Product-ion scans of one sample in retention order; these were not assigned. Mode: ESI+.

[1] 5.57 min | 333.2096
81.0702 10 | 83.0857 4 | 93.0700 6 | 95.0491 5 | 95.0858 11 | 97.0651 5 | 97.1010 5 | 105.0700 7 | 107.0856 6 | 109.0651 5 | 109.1012 7 | 119.0856 9 | 121.1012 4 | 123.0805 5 | 124.0757 5 | 133.1016 8 | 135.0803 5 | 145.1020 5 | 147.0806 5 | 157.1014 5 | 161.0956 5 | 165.0911 6 | 171.1165 5 | 175.1120 4 | 189.1637 6 | 199.1117 4 | 215.1427 4 | 255.1113 6 | 255.1385 4 | 269.1538 7 | 287.1643 6 | 297.1491 5 | 301.1182 7 | 315.1241 5 | 315.1607 13 | 333.2109 100

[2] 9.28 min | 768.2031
78.0179 5 | 91.0535 6 | 91.8921 15 | 95.0494 8 | 100.9316 8 | 126.0060 6 | 133.1015 8 | 135.0815 8 | 149.0950 7 | 153.0914 8 | 184.0744 10 | 197.0973 6 | 314.1846 7 | 401.1915 7 | 732.2275 15 | 768.2050 100

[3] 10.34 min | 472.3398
79.0543 37 | 81.0699 84 | 83.0494 31 | 83.0855 56 | 85.0653 31 | 91.0542 37 | 91.8906 36 | 93.0700 39 | 95.0857 96 | 97.0651 35 | 103.0389 61 | 107.0851 56 | 109.0646 34 | 109.1013 59 | 111.0807 34 | 119.0857 46 | 123.0804 51 | 123.1169 51 | 126.0916 55 | 129.0912 35 | 131.0856 37 | 133.1013 44 | 135.1174 44 | 137.0961 100 | 147.1169 48 | 155.1431 56 | 163.1121 41 | 169.0863 32 | 185.1534 88 | 199.0724 64 | 228.1957 33 | 273.0450 32 | 299.1633 76 | 392.3149 36 | 399.2473 37 | 427.2412 49

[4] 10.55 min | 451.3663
81.0701 89 | 83.0859 42 | 85.1015 26 | 95.0856 96 | 105.0703 33 | 107.0850 61 | 109.0653 29 | 109.1010 43 | 119.0853 51 | 121.1016 35 | 123.1167 45 | 135.1173 38 | 145.1011 28 | 189.1243 27 | 310.2826 80 | 311.1264 72 | 317.2838 39 | 335.2946 100 | 352.3218 60

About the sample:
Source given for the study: Ocean Environmental Samples
Mass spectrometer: Q Exactive
Sample: method: Q Exactive LC-MS
Project: 220420 PlumesBlooms EnvMetabOrbi
MassIVE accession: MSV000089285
